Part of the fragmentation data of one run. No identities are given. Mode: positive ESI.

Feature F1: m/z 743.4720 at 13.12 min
mass: 133.1012, 184.0755, 189.1637, 249.1822, 277.1846, 278.1794, 301.2165, 307.2366, 308.2866, 313.2757, 314.2795, 330.2801, 335.1716, 337.2789, 491.2533, 493.2792, 599.5076, 743.4677
INTENSITY: 142, 116, 64, 98, 65, 70, 65, 105, 117, 83, 67, 65, 92, 63, 132, 168, 190, 1000

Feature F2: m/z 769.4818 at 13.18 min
mass: 109.0980, 118.9280, 184.0707, 347.1805, 357.2794, 455.3194, 491.2623, 492.2615, 519.2825, 520.2943, 600.4343, 653.4387, 654.4499, 655.4482, 766.5358, 767.3300, 767.4792, 769.4865
INTENSITY: 36, 37, 109, 47, 43, 39, 135, 49, 42, 51, 40, 43, 37, 42, 35, 36, 372, 1000

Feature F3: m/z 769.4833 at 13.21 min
mass: 123.0408, 155.1120, 184.0713, 197.0785, 281.1097, 293.1389, 322.2690, 337.2527, 356.2658, 357.2733, 362.3094, 491.2779, 654.4357, 655.4392, 657.4672, 766.4263, 767.4709, 769.4873
INTENSITY: 59, 40, 160, 40, 55, 40, 39, 47, 49, 73, 91, 50, 109, 65, 44, 53, 246, 1000

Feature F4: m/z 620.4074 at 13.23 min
mass: 289.9420, 290.9243, 331.9539, 333.9479, 351.9600, 373.9620, 393.9704, 395.9666, 413.9781, 415.9716, 455.9868, 457.9818, 475.9930, 477.9892, 540.0060, 541.0115, 558.0170, 620.4089
INTENSITY: 57, 36, 89, 36, 78, 42, 203, 44, 141, 113, 164, 74, 194, 413, 1000, 78, 347, 117

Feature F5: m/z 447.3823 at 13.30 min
mass: 123.0787, 136.0873, 137.0990, 138.0980, 149.0994, 163.1047, 164.0824, 165.0920, 166.0985, 175.1095, 189.1242, 199.1148, 203.1067, 204.1142, 205.1194, 231.1374, 428.3707, 445.3661
INTENSITY: 37, 35, 29, 30, 23, 40, 168, 1000, 46, 31, 31, 26, 29, 30, 119, 37, 92, 37

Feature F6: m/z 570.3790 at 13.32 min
mass: 145.1001, 175.1487, 182.0490, 183.0468, 184.0488, 194.0505, 196.0661, 197.0690, 250.1151, 251.1126, 284.2967, 302.0760, 311.3027, 312.3236, 502.3229, 514.3247, 515.3155, 570.3857
INTENSITY: 49, 56, 1000, 82, 57, 272, 302, 77, 282, 53, 76, 57, 50, 56, 148, 279, 72, 159

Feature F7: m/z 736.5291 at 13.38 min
mass: 184.0726, 354.2272, 482.3063, 592.4377, 593.4407, 610.4418, 717.5144, 718.5280, 736.5330
INTENSITY: 9, 5, 9, 8, 9, 8, 7, 9, 1000

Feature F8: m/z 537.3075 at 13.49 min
mass: 102.0902, 123.0425, 256.2632, 262.2555, 263.2537, 272.2515, 274.2739, 280.2653, 281.2671, 282.2801, 283.2633, 284.2521, 284.2949, 302.3051, 311.2955, 363.1660, 522.5253, 537.3088
INTENSITY: 66, 30, 650, 135, 55, 20, 87, 33, 25, 55, 498, 39, 490, 60, 567, 23, 22, 1000

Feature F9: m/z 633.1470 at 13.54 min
mass: 207.0291, 223.0636, 224.0643, 225.0451, 226.0445, 227.0414, 285.0104, 286.0066, 287.0085, 299.0586, 300.0617, 301.0579, 355.0696, 356.0699, 357.0667, 358.0692, 361.0268, 633.1509
INTENSITY: 25, 63, 23, 54, 28, 24, 40, 27, 51, 36, 29, 41, 67, 65, 123, 29, 26, 1000

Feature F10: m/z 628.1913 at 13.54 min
mass: 223.0639, 224.0644, 225.0435, 266.9991, 281.0512, 285.0102, 286.0096, 287.0073, 299.0622, 300.0634, 301.0589, 341.0181, 355.0697, 356.0702, 357.0677, 359.0278, 371.1014, 429.0900
INTENSITY: 503, 89, 326, 116, 126, 470, 103, 87, 482, 139, 66, 76, 1000, 357, 156, 246, 160, 67

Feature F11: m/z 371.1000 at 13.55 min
mass: 133.0101, 149.0438, 167.0566, 169.0334, 225.0434, 267.0002, 267.9962, 268.9751, 269.9767, 281.0487, 283.0301, 285.0103, 286.0090, 287.0072, 299.0617, 300.0664, 303.0209, 355.0697
INTENSITY: 59, 92, 127, 45, 94, 493, 70, 371, 84, 158, 195, 1000, 162, 121, 313, 97, 72, 98

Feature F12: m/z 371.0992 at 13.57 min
mass: 149.0461, 167.0549, 169.0336, 225.0423, 250.9686, 266.9984, 267.9996, 268.9789, 269.9798, 270.9760, 281.0487, 283.0308, 284.0294, 285.0110, 286.0113, 287.0069, 299.0628, 300.0651
INTENSITY: 69, 127, 64, 83, 60, 401, 81, 255, 64, 67, 108, 173, 65, 1000, 274, 159, 405, 112

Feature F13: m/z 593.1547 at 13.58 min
mass: 149.0430, 167.0561, 221.0815, 239.0941, 240.0947, 266.9999, 281.0504, 285.0099, 286.0084, 287.0093, 299.0628, 300.0617, 301.0645, 344.9765, 355.0705, 356.0714, 400.9853, 418.9954
INTENSITY: 210, 257, 159, 495, 110, 273, 118, 1000, 207, 85, 419, 164, 96, 96, 860, 256, 120, 171

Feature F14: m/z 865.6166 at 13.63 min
mass: 89.0654, 139.1122, 181.1193, 184.0732, 211.9793, 252.2738, 264.2695, 265.2734, 266.2727, 282.2805, 490.5130, 502.5064, 520.5117, 521.5069, 523.5164, 844.5920, 845.5820, 865.6250
INTENSITY: 22, 26, 21, 21, 20, 42, 458, 136, 25, 63, 27, 43, 153, 93, 27, 29, 22, 1000

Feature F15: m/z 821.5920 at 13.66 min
mass: 165.0917, 184.0691, 195.1501, 307.1507, 341.2981, 433.2955, 501.3596, 821.5945
INTENSITY: 30, 37, 36, 29, 36, 28, 28, 1000

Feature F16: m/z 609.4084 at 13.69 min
mass: 447.2179, 459.2204, 460.2252, 461.2316, 462.2377, 473.2294, 497.4183, 498.4190, 505.2201, 519.2450, 547.2707, 548.2712, 549.2762, 575.2701, 607.2916
INTENSITY: 24, 21, 62, 77, 23, 25, 46, 23, 35, 20, 448, 165, 42, 22, 1000

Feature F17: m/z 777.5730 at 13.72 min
mass: 104.1132, 109.0663, 184.0746, 221.1485, 261.2180, 299.0587, 303.2372, 342.2433, 342.2825, 359.0308, 387.2915, 607.2811, 651.4684, 774.4831, 775.5115, 777.5692
INTENSITY: 25, 23, 96, 24, 24, 25, 24, 23, 22, 26, 31, 43, 25, 23, 24, 1000

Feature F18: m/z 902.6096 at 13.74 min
mass: 135.1154, 229.1545, 321.2559, 339.2680, 340.2718, 357.2800, 358.2843, 384.2106, 490.2956, 492.3097, 493.3164, 494.3138, 510.3234, 849.6043, 884.6107
INTENSITY: 25, 20, 39, 167, 30, 88, 22, 22, 41, 1000, 248, 48, 34, 27, 22

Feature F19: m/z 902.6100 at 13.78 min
mass: 215.1789, 236.0911, 321.2574, 339.2681, 340.2727, 357.2786, 358.2802, 492.3110, 493.3133, 494.3185, 510.3204, 848.5881, 849.5924, 866.5939, 867.5994, 884.6057, 902.6105
INTENSITY: 25, 21, 46, 136, 27, 103, 22, 1000, 275, 43, 35, 27, 20, 31, 26, 27, 25

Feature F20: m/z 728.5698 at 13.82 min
mass: 95.0844, 133.1016, 184.0720, 185.0773, 259.2475, 264.2640, 272.2590, 276.2683, 277.2718, 294.2773, 313.2784, 338.3091, 350.3056, 530.4877, 531.4938, 585.4388, 685.4327, 686.4258
INTENSITY: 38, 39, 1000, 43, 45, 71, 56, 409, 75, 44, 41, 35, 37, 75, 50, 54, 170, 104

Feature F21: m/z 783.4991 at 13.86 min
mass: 135.1155, 184.0736, 185.0698, 215.1732, 311.0858, 311.2595, 321.2450, 335.2226, 355.2707, 357.2738, 505.2800, 506.2824, 519.2928, 520.2998, 521.3090, 659.4793, 660.4919, 783.5019
INTENSITY: 38, 805, 49, 23, 29, 27, 36, 22, 22, 30, 224, 76, 188, 63, 22, 35, 28, 1000

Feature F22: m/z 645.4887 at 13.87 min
mass: 105.0708, 122.1108, 137.0542, 149.1312, 195.1013, 201.1655, 211.0918, 277.1766, 313.2709, 331.1834, 335.1833, 336.1807, 337.2796, 391.2057, 519.3947, 520.4013, 643.4459, 645.4924
INTENSITY: 26, 26, 48, 28, 31, 30, 26, 42, 27, 31, 215, 40, 32, 153, 59, 31, 66, 1000

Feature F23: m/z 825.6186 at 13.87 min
mass: 121.1009, 136.0404, 145.0979, 147.1145, 159.1168, 195.1406, 215.0232, 215.1878, 261.1888, 267.1270, 277.2132, 287.2000, 357.2770, 358.2789, 379.2990, 397.3105, 398.3152, 771.5828
INTENSITY: 55, 46, 45, 45, 33, 34, 34, 32, 35, 38, 45, 43, 114, 38, 74, 1000, 315, 38

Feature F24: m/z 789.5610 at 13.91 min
mass: 133.0585, 184.0744, 185.0738, 310.3111, 313.2717, 335.2617, 358.2840, 397.2645, 398.2240, 410.0027, 415.2845, 417.2829, 426.3427, 459.2525, 786.1614, 786.5989, 787.1667, 789.5650
INTENSITY: 8, 128, 18, 8, 8, 11, 25, 35, 10, 8, 72, 10, 8, 9, 11, 8, 8, 1000

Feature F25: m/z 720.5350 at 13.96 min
mass: 111.0779, 141.0844, 143.0679, 184.0710, 185.0655, 233.1790, 265.2754, 360.3229, 435.2737, 576.5109, 717.4553, 717.5402, 718.4372, 718.5308, 720.5386
INTENSITY: 15, 16, 15, 35, 18, 16, 16, 19, 29, 19, 21, 37, 21, 34, 1000

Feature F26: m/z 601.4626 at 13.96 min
mass: 109.1055, 125.0968, 135.1041, 138.0974, 143.0674, 145.1008, 159.1192, 173.1352, 186.1300, 189.1619, 193.0825, 221.1534, 225.1263, 263.1185, 263.1798, 325.2079, 599.4702, 601.4633
INTENSITY: 24, 31, 23, 22, 23, 39, 46, 22, 26, 22, 24, 23, 22, 31, 26, 28, 48, 1000

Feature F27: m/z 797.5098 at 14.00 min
mass: 109.1030, 157.1228, 164.0164, 215.0193, 253.1928, 351.3042, 403.2025, 517.2753, 519.2805, 538.5179, 795.5026, 797.5115
INTENSITY: 60, 57, 65, 52, 55, 51, 80, 61, 113, 50, 181, 1000

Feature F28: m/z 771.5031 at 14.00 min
mass: 109.1013, 153.0899, 184.0723, 215.1791, 247.1662, 248.1650, 259.2051, 261.2269, 313.2735, 357.2776, 358.2831, 397.1346, 493.2769, 494.2738, 519.3031, 659.4813, 769.5044, 771.5010
INTENSITY: 39, 45, 122, 56, 52, 39, 39, 57, 41, 333, 351, 46, 220, 98, 119, 185, 96, 1000

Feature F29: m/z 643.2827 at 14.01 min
mass: 109.1001, 110.0976, 123.0419, 177.0967, 183.1063, 185.1255, 197.0764, 209.0803, 227.1306, 306.1664, 333.2042, 389.2096, 539.2386, 641.4659, 643.2883
INTENSITY: 32, 42, 35, 34, 35, 35, 31, 34, 35, 32, 63, 30, 55, 70, 1000

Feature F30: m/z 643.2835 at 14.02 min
mass: 119.0531, 123.1170, 125.0978, 137.0591, 159.1224, 163.0784, 175.1103, 177.1267, 195.0922, 199.1434, 211.1294, 227.1279, 231.0636, 255.0921, 333.2027, 337.1181, 527.2015, 643.2887
INTENSITY: 20, 19, 34, 24, 23, 41, 29, 28, 22, 21, 20, 25, 27, 20, 72, 22, 23, 1000

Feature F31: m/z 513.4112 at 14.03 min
mass: 113.1006, 121.0615, 123.0408, 142.9394, 182.1871, 221.1102, 225.1062, 255.2326, 256.2662, 283.2595, 291.1284, 513.4114
INTENSITY: 25, 29, 41, 72, 28, 29, 26, 35, 130, 174, 26, 1000

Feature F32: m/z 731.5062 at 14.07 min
mass: 124.9993, 133.0985, 135.1142, 147.1125, 184.0726, 185.1324, 189.1658, 243.1599, 262.2497, 309.2422, 318.2165, 321.2550, 335.2534, 339.2665, 340.2722, 357.2712, 414.3021, 415.3119
INTENSITY: 51, 52, 58, 55, 1000, 70, 56, 54, 77, 57, 62, 50, 64, 151, 56, 73, 478, 67

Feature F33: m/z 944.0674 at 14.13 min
mass: 239.2366, 261.2219, 313.2736, 333.1479, 335.1501, 335.2573, 409.1827, 410.1958, 475.2260, 497.3033, 498.3084, 571.2432, 573.4888, 809.4710, 810.4843, 811.4686, 940.5946, 941.5941
INTENSITY: 167, 256, 1000, 160, 289, 678, 188, 191, 153, 354, 175, 166, 189, 694, 352, 234, 587, 172

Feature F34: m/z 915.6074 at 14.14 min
mass: 149.1293, 163.0638, 173.1303, 239.2361, 243.2084, 261.2207, 262.2206, 313.2148, 313.2723, 314.2765, 317.2493, 335.2575, 336.2632, 369.2456, 387.2505, 573.4879, 574.4877, 591.4987
INTENSITY: 72, 66, 56, 67, 166, 349, 93, 52, 1000, 239, 67, 908, 114, 66, 63, 192, 54, 82

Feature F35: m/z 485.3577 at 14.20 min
mass: 107.0852, 164.9908, 167.9722, 180.0724, 180.9782, 185.0153, 185.9685, 188.9654, 191.0030, 203.0174, 208.9902, 218.9859, 225.0357, 239.0711, 311.0236, 313.2769, 332.1596, 485.3591
INTENSITY: 70, 65, 82, 64, 66, 110, 82, 101, 125, 70, 74, 77, 80, 87, 72, 177, 132, 1000

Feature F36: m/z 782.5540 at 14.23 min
mass: 107.0860, 123.1140, 126.0215, 161.1280, 184.0733, 214.1747, 244.1755, 253.1027, 335.2580, 337.2717, 339.2769, 340.2828, 344.2612, 354.1740, 362.3045, 464.2336, 464.2826, 465.2897
INTENSITY: 56, 57, 54, 40, 1000, 46, 43, 60, 81, 136, 133, 71, 42, 43, 48, 62, 493, 179

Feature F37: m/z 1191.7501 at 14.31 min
mass: 127.0402, 135.1176, 261.2201, 335.1529, 335.2594, 336.1611, 336.2614, 337.1517, 409.1785, 479.1947, 497.3131, 498.3113, 553.2156, 804.4944, 831.4485, 832.4689, 833.4517, 834.4642
INTENSITY: 62, 62, 205, 144, 633, 57, 159, 75, 71, 77, 1000, 433, 57, 55, 298, 168, 220, 124

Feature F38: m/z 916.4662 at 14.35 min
mass: 291.0630, 326.1383, 328.1446, 329.1527, 330.1590, 331.1536, 335.2573, 372.1789, 402.1880, 403.1905, 404.1850, 404.2083, 419.1960, 490.2061, 564.2381, 797.5276, 824.4608, 825.4182
INTENSITY: 76, 137, 113, 523, 159, 66, 79, 94, 1000, 356, 66, 76, 64, 131, 69, 74, 117, 66

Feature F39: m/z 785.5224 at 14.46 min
mass: 104.1085, 151.0731, 175.1441, 184.0307, 184.0730, 185.0769, 339.2834, 459.0772, 464.2814, 487.2755, 507.2843, 519.2397, 519.2944, 520.2966, 785.5206
INTENSITY: 28, 32, 25, 48, 1000, 119, 26, 23, 46, 22, 50, 25, 36, 26, 235

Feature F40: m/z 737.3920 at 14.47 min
mass: 108.0855, 135.1180, 232.0978, 249.1911, 277.1764, 278.1797, 286.0291, 288.0248, 318.0484, 342.2782, 343.2804, 346.0746, 348.0846, 589.4460, 705.3648, 706.3773, 707.3654, 735.5714
INTENSITY: 67, 83, 76, 70, 139, 182, 180, 110, 237, 1000, 337, 103, 76, 83, 251, 226, 122, 87

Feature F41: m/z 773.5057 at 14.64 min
mass: 107.0863, 149.1356, 153.0584, 184.0706, 185.0452, 211.0987, 311.2638, 313.2693, 335.2540, 364.3109, 493.2707, 495.2957, 496.2930, 519.2952, 520.3107, 521.3083, 663.1284, 773.5159
INTENSITY: 23, 50, 24, 29, 23, 26, 23, 29, 33, 23, 31, 200, 28, 120, 24, 51, 28, 1000

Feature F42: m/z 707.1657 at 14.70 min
mass: 167.0558, 184.0730, 223.0625, 224.0636, 225.0590, 287.0058, 299.0650, 300.0630, 301.0610, 355.0687, 356.0710, 357.0702, 358.0685, 359.0302, 360.0271, 361.0249, 373.1022, 707.1692
INTENSITY: 29, 76, 67, 43, 58, 44, 54, 54, 48, 80, 87, 124, 31, 40, 30, 62, 31, 1000

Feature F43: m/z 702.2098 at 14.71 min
mass: 167.0548, 184.0734, 223.0635, 225.0440, 281.0513, 285.0089, 286.0102, 297.0819, 299.0620, 300.0623, 341.0168, 355.0695, 356.0688, 357.0679, 359.0283, 360.0280, 371.1012, 429.0885
INTENSITY: 104, 90, 473, 179, 138, 378, 117, 99, 520, 120, 116, 1000, 289, 146, 472, 147, 204, 180

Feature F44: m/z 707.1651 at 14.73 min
mass: 223.0633, 225.0474, 285.0099, 286.0091, 287.0087, 299.0626, 300.0632, 301.0595, 355.0692, 356.0697, 357.0680, 358.0676, 359.0270, 360.0280, 361.0266, 373.0977, 431.0871, 707.1686
INTENSITY: 53, 26, 39, 19, 23, 46, 34, 43, 71, 48, 109, 40, 35, 26, 44, 23, 19, 1000

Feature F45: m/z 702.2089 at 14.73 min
mass: 223.0637, 224.0644, 225.0430, 266.9985, 281.0512, 285.0100, 299.0612, 300.0636, 341.0175, 355.0694, 356.0704, 357.0665, 359.0279, 360.0285, 361.0257, 371.1010, 429.0884, 430.0879
INTENSITY: 485, 95, 205, 89, 173, 393, 544, 132, 172, 1000, 338, 157, 490, 168, 89, 187, 188, 87

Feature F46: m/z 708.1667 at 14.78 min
mass: 184.0751, 223.0645, 225.0564, 287.0070, 301.0608, 355.0678, 356.0717, 357.0664, 358.0663, 361.0272, 362.0268, 374.0974, 431.0834, 495.2726, 496.2926, 551.3287, 607.3916, 708.1708
INTENSITY: 116, 58, 34, 40, 55, 45, 68, 110, 46, 39, 55, 49, 56, 55, 45, 52, 62, 1000

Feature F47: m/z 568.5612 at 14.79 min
mass: 88.0735, 95.0845, 156.0732, 161.1286, 198.1410, 282.2816, 283.2631, 284.2647, 284.2949, 285.3014, 302.2984, 310.3033, 311.2935, 312.2951, 312.3283, 313.3241, 327.3340, 568.5627
INTENSITY: 45, 48, 50, 47, 54, 125, 532, 232, 906, 213, 60, 67, 1000, 325, 659, 118, 73, 894

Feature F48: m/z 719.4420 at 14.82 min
mass: 135.1150, 137.0579, 151.0721, 181.1212, 193.1189, 203.1815, 231.1798, 239.2405, 249.1838, 277.1793, 278.1803, 279.1893, 295.1924, 313.2713, 587.4544, 589.4442, 590.4502, 607.4521
INTENSITY: 65, 271, 70, 66, 55, 98, 105, 58, 299, 1000, 153, 65, 85, 58, 62, 431, 289, 66

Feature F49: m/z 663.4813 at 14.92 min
mass: 264.2693, 334.2327, 383.1423, 421.2585, 422.2719, 439.2046, 440.2194, 495.2640, 496.2731, 551.2458, 551.3263, 552.3240, 576.3543, 577.4480, 607.3993, 608.3998, 661.5276, 663.4882
INTENSITY: 63, 87, 87, 226, 72, 362, 133, 1000, 186, 81, 389, 175, 62, 73, 150, 114, 66, 653

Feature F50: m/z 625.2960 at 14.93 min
mass: 393.9702, 413.9754, 415.9729, 455.9875, 475.9936, 477.9890, 540.0058, 541.0092, 558.0168, 622.0291, 623.0316
INTENSITY: 39, 25, 22, 30, 35, 65, 145, 37, 49, 1000, 323

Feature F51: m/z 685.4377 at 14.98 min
mass: 123.0425, 149.0979, 161.1399, 165.0483, 186.1075, 187.1141, 301.0656, 383.1407, 485.2067, 552.5139, 574.4531, 576.5040, 587.4604, 645.3853, 655.4554, 656.4604, 685.4348
INTENSITY: 30, 30, 34, 30, 27, 27, 29, 29, 30, 27, 29, 38, 29, 32, 39, 31, 1000

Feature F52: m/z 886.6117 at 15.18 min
mass: 83.0920, 175.1485, 177.1257, 323.2668, 324.2679, 339.2698, 341.2873, 342.2870, 357.2484, 357.2775, 359.2747, 492.3119, 494.2440, 494.3278, 495.3274, 496.3260, 850.6030, 886.6016
INTENSITY: 52, 53, 52, 54, 56, 66, 113, 60, 46, 218, 62, 55, 51, 1000, 440, 83, 66, 135

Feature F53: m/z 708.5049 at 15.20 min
mass: 134.9831, 145.1031, 184.0715, 383.1436, 439.1558, 439.1982, 495.2636, 496.2677, 497.2685, 551.3289, 552.3294, 553.3234, 607.3927, 608.3389, 608.3924, 609.4081, 663.4550, 664.4692
INTENSITY: 60, 63, 92, 66, 44, 133, 785, 310, 41, 1000, 277, 88, 696, 48, 423, 79, 474, 212

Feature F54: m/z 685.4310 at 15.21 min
mass: 685.4343
INTENSITY: 1000

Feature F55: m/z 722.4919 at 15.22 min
mass: 277.1804, 439.2053, 495.2648, 496.2682, 497.2692, 551.3283, 552.3316, 607.3915, 608.3984, 663.4519, 664.4606, 685.3346, 685.4351
INTENSITY: 25, 79, 343, 153, 25, 354, 151, 311, 125, 137, 52, 22, 1000

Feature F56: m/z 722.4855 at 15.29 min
mass: 439.2022, 440.2010, 495.2642, 496.2682, 497.2713, 551.3274, 552.3297, 553.3333, 607.3903, 608.3928, 609.4005, 663.4507, 664.4574, 685.4345, 686.4410
INTENSITY: 119, 26, 532, 176, 27, 571, 223, 31, 439, 188, 39, 211, 95, 1000, 27

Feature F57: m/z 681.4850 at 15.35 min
mass: 113.0585, 301.2543, 319.2588, 383.1422, 439.2011, 440.2062, 495.2657, 496.2695, 497.2724, 551.3271, 552.3309, 553.3345, 607.3906, 608.3904, 609.3925, 663.4505, 664.4581, 678.5131
INTENSITY: 36, 79, 33, 47, 251, 71, 1000, 316, 44, 900, 352, 74, 480, 203, 45, 259, 143, 31

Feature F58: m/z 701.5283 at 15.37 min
mass: 125.0183, 184.0717, 299.2276, 323.2526, 401.2667, 402.2678, 403.2763, 495.2633, 599.5114, 698.5261, 699.5450, 701.5331
INTENSITY: 47, 61, 21, 68, 1000, 312, 40, 59, 21, 73, 58, 659

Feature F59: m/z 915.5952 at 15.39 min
mass: 184.0740, 190.8557, 251.1271, 253.1369, 659.3634, 685.4429, 686.4413, 915.6028
INTENSITY: 50, 54, 78, 66, 127, 158, 101, 1000

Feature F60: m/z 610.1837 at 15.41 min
mass: 121.1049, 135.1165, 149.0446, 167.0551, 221.0842, 223.0817, 239.0955, 240.0923, 281.0546, 285.0072, 287.0030, 299.0626, 355.0693, 356.0694, 357.0695, 400.9815, 418.9883, 495.4007
INTENSITY: 88, 124, 175, 225, 244, 133, 544, 88, 114, 422, 94, 522, 1000, 182, 207, 107, 103, 144

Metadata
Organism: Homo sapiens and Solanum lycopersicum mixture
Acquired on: maXis
Material: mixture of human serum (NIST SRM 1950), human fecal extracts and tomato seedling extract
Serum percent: 0
Extract: 70/30 methanol/water, SPE Oasis HLB
Dataset: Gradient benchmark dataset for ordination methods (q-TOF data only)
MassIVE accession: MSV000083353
